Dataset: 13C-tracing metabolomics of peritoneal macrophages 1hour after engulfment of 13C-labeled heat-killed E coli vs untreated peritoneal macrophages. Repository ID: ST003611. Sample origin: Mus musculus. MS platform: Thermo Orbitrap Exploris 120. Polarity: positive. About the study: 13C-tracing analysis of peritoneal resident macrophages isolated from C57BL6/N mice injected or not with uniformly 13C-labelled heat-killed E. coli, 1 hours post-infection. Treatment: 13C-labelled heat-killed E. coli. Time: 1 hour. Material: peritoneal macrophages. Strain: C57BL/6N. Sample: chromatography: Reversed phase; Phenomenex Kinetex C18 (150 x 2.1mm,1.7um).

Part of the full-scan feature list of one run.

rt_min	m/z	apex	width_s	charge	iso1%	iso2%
2.21	430.389	2.2e6	2	1	29	4
2.21	281.248	1.5e6	1	1	20	-
2.21	195.102	5.6e7	1	1	12	-
2.21	167.070	1.4e7	1	1	9	-
2.21	502.293	2.9e6	2	1	25	5
2.22	85.076	6.3e6	2	-	-	-
2.22	83.061	6.2e6	1	-	-	-
2.22	110.071	1.6e6	2	-	-	-
2.22	124.087	1.5e6	2	-	-	-
2.25	85.076	4.6e6	1	1	3	-
2.26	110.020	4.4e6	3	-	-	-
2.28	124.087	1.5e6	2	-	-	-
2.28	113.071	1.4e6	1	-	-	-
2.29	110.020	3.7e6	2	-	-	-
2.29	267.172	1.4e6	2	1	14	-
2.30	235.169	1.5e6	1	1	18	-
2.30	110.071	1.6e6	1	-	-	-
2.31	102.128	1.7e6	14	-	-	-
2.33	306.264	1.6e6	2	1	14	-
2.34	399.251	5.2e6	1	1	18	2
2.34	421.233	5.2e6	1	1	19	3
2.35	85.076	5.0e6	1	-	-	-
2.35	81.045	3.2e6	21	-	-	-
2.35	124.087	1.5e6	1	-	-	-
2.35	99.056	1.4e6	1	-	-	-
2.36	130.159	2.4e6	10	-	-	-
2.38	102.128	2.0e6	4	-	-	-
2.38	279.159	1.3e6	2	1	14	-
2.38	357.261	1.6e6	2	1	18	-
2.38	401.287	1.5e6	2	1	22	-
2.39	85.076	5.2e6	1	-	-	-
2.39	83.061	4.1e6	1	-	-	-
2.39	313.235	1.4e6	2	1	15	-
2.41	83.061	4.4e6	2	-	-	-
2.41	128.118	1.3e6	2	-	-	-
2.42	87.092	1.4e6	2	-	-	-
2.45	425.215	2.6e6	2	1	21	4
2.47	102.128	2.4e6	11	-	-	-
2.47	146.980	1.4e6	22	-	-	-
2.48	85.076	3.5e6	2	-	-	-
2.48	83.061	2.6e6	2	-	-	-
2.51	81.045	3.0e6	9	-	-	-
2.54	378.321	1.4e6	2	1	19	-
2.55	87.092	1.7e6	4	-	-	-
2.55	128.118	1.5e6	4	-	-	-
2.55	110.071	1.4e6	2	-	-	-
2.55	124.087	1.4e6	1	-	-	-
2.55	85.076	2.8e6	2	-	-	-
2.59	85.076	7.7e6	1	1	3	-
2.59	83.061	5.2e6	2	-	-	-
2.59	81.045	3.4e6	4	-	-	-
2.59	424.363	1.7e6	2	1	23	4
2.60	429.319	3.3e6	2	1	24	3
2.60	130.159	2.8e6	14	-	-	-
2.60	380.337	2.1e6	3	1	23	3
2.61	385.293	3.7e6	3	1	21	2
2.61	338.342	1.5e6	3	1	23	-
2.61	81.045	3.3e6	2	-	-	-
2.62	341.266	2.1e6	3	1	18	-
2.62	722.555	1.4e6	5	1	45	12
2.62	700.573	1.3e6	5	1	41	13
2.65	85.076	7.8e6	1	-	-	-
2.65	83.061	5.5e6	1	-	-	-
2.65	124.087	1.7e6	1	-	-	-
2.65	99.056	1.6e6	1	-	-	-
2.65	87.092	1.5e6	2	-	-	-
2.65	110.071	1.5e6	2	-	-	-
2.65	128.118	1.4e6	2	-	-	-
2.66	144.982	2.9e6	34	-	-	-
2.66	130.159	2.6e6	18	-	-	-
2.66	102.128	2.5e6	6	-	-	-
2.66	341.266	1.7e6	2	1	20	-
2.67	83.061	3.5e6	1	-	-	-
2.68	110.020	2.9e6	11	-	-	-
2.70	748.528	1.5e6	18	-	-	-
2.73	81.045	2.7e6	2	-	-	-
2.73	85.076	1.7e6	2	-	-	-
2.74	443.334	1.4e6	3	1	24	4
2.74	399.308	3.0e6	3	1	22	3
2.74	394.353	1.6e6	4	1	24	3
2.75	102.128	2.5e6	6	-	-	-
2.75	83.061	3.7e6	1	-	-	-
2.75	81.045	3.0e6	2	-	-	-
2.76	85.076	4.9e6	2	-	-	-
2.76	355.282	3.1e6	4	1	20	2
2.79	81.045	3.7e6	2	-	-	-
2.79	87.092	1.8e6	2	-	-	-
2.81	85.076	2.9e6	1	-	-	-
2.81	83.061	2.3e6	1	-	-	-
2.82	85.076	4.3e6	1	-	-	-
2.82	81.045	3.0e6	2	-	-	-
2.85	85.076	3.6e6	1	-	-	-
2.85	83.061	2.5e6	1	-	-	-
2.88	256.264	3.1e6	2	1	17	-
2.88	85.076	6.1e6	2	-	-	-
2.88	124.087	1.5e6	2	1	7	-
2.89	102.128	2.5e6	1	-	-	-
2.92	87.092	1.3e6	2	-	-	-
2.92	83.061	3.1e6	1	-	-	-
2.92	81.045	3.0e6	1	-	-	-
2.94	85.076	3.6e6	1	-	-	-
2.94	81.045	3.1e6	1	-	-	-
2.94	83.061	2.6e6	1	-	-	-
2.95	102.128	2.6e6	1	-	-	-
2.96	85.076	4.9e6	2	-	-	-
2.97	282.279	1.6e6	2	1	17	-
2.97	102.128	2.7e6	4	-	-	-
2.97	74.096	1.9e6	53	1	3	-
2.99	81.045	3.2e6	4	-	-	-
2.99	83.061	2.2e6	2	-	-	-
2.99	724.528	1.5e6	24	1	44	-
3.01	144.982	3.1e6	14	-	-	-
3.02	83.061	2.1e6	2	-	-	-
3.06	102.128	2.4e6	4	-	-	-
3.06	81.045	2.8e6	3	-	-	-
3.07	782.568	2.2e6	2	1	48	-
3.07	685.436	1.8e6	9	1	46	12
3.09	367.336	3.5e6	5	1	29	5
3.10	83.061	2.3e6	3	1	4	-
3.11	99.056	1.6e6	1	-	-	-
3.11	124.087	1.6e6	2	1	5	-
3.11	85.076	4.4e6	1	1	3	-
3.11	81.045	2.9e6	1	-	-	-
3.12	144.982	3.2e6	6	-	-	-
3.12	130.159	2.7e6	14	-	-	-
3.13	102.128	2.6e6	2	-	-	-
3.14	85.076	4.3e6	1	-	-	-
3.14	83.061	2.8e6	2	-	-	-
3.14	81.045	2.7e6	2	-	-	-
3.15	85.076	3.6e6	2	-	-	-
3.15	102.128	2.8e6	3	-	-	-
3.16	124.087	1.4e6	2	1	6	-
3.17	130.159	2.7e6	3	-	-	-
3.17	144.982	3.5e6	10	-	-	-
3.19	102.128	2.9e6	5	-	-	-
3.21	85.076	4.0e6	3	1	5	-
3.22	83.061	3.6e6	1	1	2	-
3.22	87.092	1.5e6	2	-	-	-
3.22	128.118	1.3e6	2	-	-	-
3.22	81.045	3.5e6	5	-	-	-
3.23	85.076	5.5e6	1	1	4	-
3.24	130.159	2.8e6	7	-	-	-
3.24	74.096	1.9e6	8	-	-	-
3.26	102.128	2.5e6	5	-	-	-
3.28	85.076	3.7e6	2	-	-	-
3.28	83.061	2.7e6	1	-	-	-
3.30	83.061	3.1e6	1	-	-	-
3.30	99.056	1.3e6	1	-	-	-
3.31	87.092	1.5e6	2	-	-	-
3.31	124.087	1.4e6	1	-	-	-
3.33	102.128	2.5e6	2	-	-	-
3.33	130.159	2.9e6	5	-	-	-
3.34	83.061	2.1e6	1	-	-	-
3.34	87.092	1.8e6	2	-	-	-
3.34	128.118	1.6e6	1	1	6	-
3.34	126.103	1.4e6	1	1	6	-
3.35	81.045	3.4e6	7	-	-	-
3.35	85.076	4.6e6	2	-	-	-
3.40	81.045	3.0e6	2	-	-	-
3.40	83.061	1.9e6	1	-	-	-
3.41	537.395	1.1e7	9	1	33	5
3.41	85.076	3.3e6	2	-	-	-
3.41	130.159	2.9e6	6	-	-	-
3.42	88.112	1.6e6	60	-	-	-
3.43	87.092	1.4e6	2	-	-	-
3.44	85.076	5.9e6	2	-	-	-
3.45	83.061	3.4e6	2	1	3	-
3.46	81.045	3.4e6	3	-	-	-
3.49	85.076	4.4e6	1	-	-	-
3.49	83.061	2.7e6	1	-	-	-
3.49	87.092	1.6e6	2	1	3	-
3.49	128.118	1.5e6	2	-	-	-
3.52	85.076	3.4e6	2	-	-	-
3.52	83.061	1.9e6	1	-	-	-
3.52	90.977	1.4e6	17	-	-	-
3.55	83.061	2.8e6	1	-	-	-
3.57	81.045	3.8e6	8	-	-	-
3.57	83.061	3.2e6	1	-	-	-
3.57	124.087	1.4e6	1	-	-	-
3.58	87.092	2.1e6	1	-	-	-
3.58	128.118	1.7e6	1	-	-	-
3.58	126.103	1.4e6	1	1	6	-
3.59	144.982	4.0e6	15	-	-	-
3.59	130.159	3.1e6	9	-	-	-
3.59	90.977	1.5e6	4	-	-	-
3.60	541.121	3.0e6	6	1	43	-
3.61	536.166	1.7e7	6	1	50	33
3.61	83.061	2.8e6	2	1	4	-
3.61	102.128	2.7e6	2	-	-	-
3.62	90.977	1.6e6	1	-	-	-
3.62	226.951	1.4e6	17	-	-	-
3.62	85.076	7.2e6	1	-	-	-
3.62	87.092	1.9e6	1	-	-	-
3.62	128.118	1.6e6	2	-	-	-
3.63	130.159	3.3e6	2	-	-	-
3.63	102.128	3.3e6	2	-	-	-
3.63	74.096	2.1e6	9	-	-	-
3.64	102.128	3.3e6	1	-	-	-
3.64	90.977	2.0e6	1	-	-	-
3.66	226.951	3.2e6	2	-	-	-
3.66	88.112	1.9e6	3	-	-	-
3.66	87.092	2.2e6	1	-	-	-
3.66	128.118	1.9e6	2	1	5	-
3.66	126.103	1.5e6	2	1	6	-
3.66	124.087	1.5e6	2	1	6	-
3.66	97.076	1.3e6	2	-	-	-
3.67	102.128	4.7e6	2	1	6	-
3.67	74.096	2.7e6	3	1	3	-
3.67	144.982	5.7e6	4	1	4	51
3.67	130.159	4.4e6	4	1	9	-
3.67	158.964	1.4e6	4	-	-	-
3.68	102.128	4.7e6	1	1	6	-
3.68	226.951	4.4e6	1	1	3	1
3.68	81.045	3.0e6	2	-	-	-
3.68	85.076	2.3e6	1	-	-	-
3.68	171.186	1.5e6	3	1	11	-
3.69	87.092	1.8e6	1	-	-	-
3.69	560.502	1.5e6	3	1	36	6
3.70	110.020	3.5e6	1	-	-	-
3.71	145.170	3.7e6	1	-	-	-
3.71	413.266	3.5e6	2	1	26	3
3.71	100.112	1.3e6	1	-	-	-
3.71	111.020	6.8e6	1	-	-	-
3.71	391.284	4.3e6	2	1	26	-
3.72	110.020	9.6e6	1	-	-	-
3.72	99.512	5.0e6	1	-	-	-
3.72	223.988	1.1e7	2	1	5	3
3.72	113.964	2.5e6	1	-	-	-
3.72	369.352	1.9e6	9	1	35	-
3.72	200.972	1.6e6	2	-	-	-
3.73	89.507	5.1e7	1	-	-	-
3.73	91.505	5.9e6	1	-	-	-
3.73	140.996	4.2e6	1	-	-	-
3.73	73.532	3.1e6	2	-	-	-
3.73	112.018	7.1e7	2	-	-	-
3.73	184.986	4.2e7	2	1	5	39
3.73	99.512	3.6e7	3	-	-	-
3.73	139.988	1.6e7	1	-	-	-
3.73	82.537	1.0e7	2	-	-	-
3.73	113.017	9.7e6	2	-	-	-
3.73	159.969	5.6e6	1	-	-	-
3.73	209.013	4.1e6	3	1	8	-
3.73	156.991	3.4e6	1	-	-	-
3.73	143.959	3.0e6	2	-	-	-
3.73	95.044	2.8e6	2	-	-	-
3.73	188.979	2.4e6	2	-	-	-
3.73	94.546	2.4e6	2	-	-	-
3.73	142.991	1.9e6	2	-	-	-
3.73	100.014	1.8e6	4	-	-	-
3.73	123.040	1.6e6	2	-	-	-
3.74	131.534	2.3e7	3	-	-	-
3.74	111.522	1.5e7	2	-	-	-
3.74	132.531	9.0e6	2	-	-	-
3.74	130.533	5.4e6	1	-	-	-
3.74	181.988	5.3e6	1	1	15	-
3.74	151.035	2.8e6	2	1	15	18
3.74	786.602	1.9e6	5	1	46	-
3.74	161.970	1.9e6	2	-	-	-
3.74	111.020	1.8e8	2	-	-	-
3.74	89.507	6.7e7	1	-	-	-
3.74	94.045	2.1e7	2	1	1	-
3.74	90.526	2.1e7	2	-	-	-
3.74	100.510	1.5e7	2	-	-	-
3.74	393.298	8.3e6	4	1	26	3
3.74	91.505	6.2e6	1	-	-	-
3.74	141.983	6.0e6	2	1	5	16
3.74	165.991	3.9e6	2	-	-	-
3.74	760.586	3.9e6	5	1	54	15
3.74	140.996	3.8e6	1	-	-	-
3.74	100.011	3.3e6	2	-	-	-
3.74	112.518	3.2e6	3	-	-	-
3.74	68.993	2.5e6	2	-	-	-
3.74	226.012	2.4e6	2	1	11	39
3.74	185.983	2.2e6	2	-	-	-
3.74	330.916	1.9e6	2	-	-	-
3.74	732.555	1.7e6	4	1	46	-
3.74	289.889	1.5e6	2	-	-	-
3.74	102.034	4.3e7	2	-	-	-
3.74	99.512	3.6e7	2	-	-	-
3.74	109.522	1.8e7	2	-	-	-
3.74	111.522	1.6e7	3	-	-	-
3.74	81.521	1.3e7	2	-	-	-
3.74	98.014	1.2e7	2	-	-	-
3.74	207.018	1.1e7	2	1	7	-
3.74	111.519	9.8e6	2	-	-	-
3.74	167.013	8.3e6	2	1	5	-
3.74	89.008	7.9e6	2	-	-	-
3.74	122.547	7.5e6	2	-	-	-
3.74	112.520	6.1e6	3	-	-	-
3.74	114.017	3.2e6	2	-	-	-
3.74	140.962	2.7e6	2	-	-	-
3.74	184.002	2.7e6	2	-	-	-
3.74	132.035	2.6e6	3	-	-	-
3.74	371.316	2.5e6	4	1	21	-
3.74	153.993	2.5e6	2	-	-	-
3.74	271.917	2.2e6	2	-	-	-
3.74	112.967	2.0e6	2	-	-	-
3.74	143.997	1.7e6	2	-	-	-
3.74	734.571	1.7e6	4	1	50	-
3.74	101.509	1.7e6	3	-	-	-
3.74	120.026	1.4e6	2	-	-	-
3.74	167.986	1.4e6	3	-	-	-
3.75	112.018	6.9e7	2	-	-	-
3.75	102.034	4.2e7	2	-	-	-
3.75	119.014	4.5e6	8	-	-	-
3.75	102.536	3.9e6	2	-	-	-
3.75	88.509	3.6e6	2	-	-	-
3.75	156.991	3.6e6	2	-	-	-
3.75	343.286	2.8e6	5	-	-	-
3.75	115.964	2.4e6	5	-	-	-
3.75	400.765	2.1e6	5	2	45	-
3.75	158.986	1.6e6	4	-	-	-
3.75	98.512	1.1e8	2	1	0	11
3.75	90.507	1.6e7	2	-	-	-
3.75	125.986	6.5e6	2	-	-	-
3.75	703.575	3.4e6	5	1	39	13
3.75	195.993	3.3e6	9	-	-	-
3.76	110.020	2.5e8	3	-	-	-
3.76	89.507	9.6e7	2	-	-	-
3.76	130.522	4.2e6	7	-	-	-
3.77	393.740	1.6e6	5	-	-	-
3.77	420.764	1.4e6	5	-	-	-
3.77	343.787	1.3e6	5	-	-	-
3.77	407.756	3.1e6	5	2	66	-
3.77	434.305	2.2e6	4	-	-	-
3.78	113.964	3.6e7	3	-	-	-
3.78	68.993	3.7e6	2	-	-	-
3.78	182.985	8.8e7	4	-	-	-
3.78	399.764	5.3e6	5	2	49	-
3.78	89.507	1.5e8	4	-	-	-
3.78	205.017	8.0e6	6	1	9	-
3.78	118.528	7.2e6	4	-	-	-
3.79	110.020	3.6e8	3	-	-	-
3.79	130.533	1.0e7	3	-	-	-
3.79	224.012	1.5e6	7	-	-	-
3.79	141.959	4.2e7	6	1	3	-
3.79	328.915	1.1e7	5	-	-	-
3.79	110.519	4.8e6	6	-	-	-
3.79	68.993	4.8e6	2	-	-	-
3.79	163.991	3.5e6	6	-	-	-
3.79	285.894	2.0e6	4	-	-	-
3.79	155.991	1.9e6	5	-	-	-
3.79	326.920	1.6e6	5	-	-	-
3.80	131.974	8.2e6	2	-	-	-
3.80	98.512	2.2e8	1	-	-	-
3.80	111.020	5.3e7	2	-	-	-
3.80	113.964	4.8e7	4	1	2	-
3.80	110.522	3.1e7	6	-	-	-
3.80	287.889	1.6e7	5	1	5	-
3.80	159.969	1.4e7	6	-	-	-
3.80	99.512	1.3e7	5	-	-	-
3.80	118.528	9.1e6	2	-	-	-
3.80	110.521	6.9e6	8	-	-	-
3.80	77.999	5.5e6	4	-	-	-
3.80	152.995	4.3e6	6	-	-	-
3.80	138.995	2.8e6	7	-	-	-
3.80	139.963	2.5e6	6	-	-	-
3.80	90.007	2.4e6	7	-	-	-
3.80	183.986	2.3e6	5	-	-	-
3.80	109.524	2.1e6	7	-	-	-
3.81	182.985	1.0e8	4	1	6	1
3.81	154.990	7.5e7	6	1	4	-
3.81	109.023	2.2e7	7	1	2	-
3.81	130.533	1.1e7	3	-	-	-
3.81	196.017	1.4e6	6	-	-	-
3.81	110.522	3.0e7	2	-	-	-
3.81	90.009	8.4e6	7	-	-	-
3.81	88.509	7.7e6	7	1	3	-
3.81	180.990	6.2e6	7	-	-	-
3.81	111.968	3.0e6	7	-	-	-
3.81	318.887	1.4e6	4	-	-	-
3.81	149.988	1.4e6	6	-	-	-
3.82	110.020	3.4e8	2	-	-	-
3.82	97.515	1.4e7	3	-	-	-
3.82	99.013	4.5e6	7	-	-	-
3.82	172.956	4.4e6	3	-	-	-
3.82	99.011	2.6e6	6	-	-	-
3.82	200.996	2.1e6	8	1	11	-
3.82	87.004	2.0e6	7	-	-	-
3.82	305.899	4.1e6	5	-	-	-
3.82	282.910	2.1e6	2	1	11	-
3.83	99.014	1.5e7	7	-	-	-
3.83	115.964	1.9e6	3	-	-	-
3.83	131.974	8.2e6	3	1	5	4
3.83	167.999	4.4e6	5	1	5	4
3.83	90.507	3.6e6	4	-	-	-
3.83	202.078	3.2e6	8	1	19	-
3.83	110.020	2.8e8	1	-	-	-
3.83	89.507	1.2e8	1	-	-	-
3.83	126.972	2.9e6	8	-	-	-
3.83	116.524	2.8e6	5	-	-	-
3.84	98.512	2.2e8	2	-	-	-
3.84	110.522	2.4e7	1	-	-	-
3.84	111.020	3.5e7	2	-	-	-
3.84	68.993	3.6e6	2	-	-	-
3.85	89.507	1.0e8	2	-	-	-
3.87	112.018	1.1e7	2	-	-	-
3.87	89.507	7.2e7	1	-	-	-
3.87	111.020	2.8e7	5	-	-	-
3.87	184.986	3.9e6	2	-	-	-
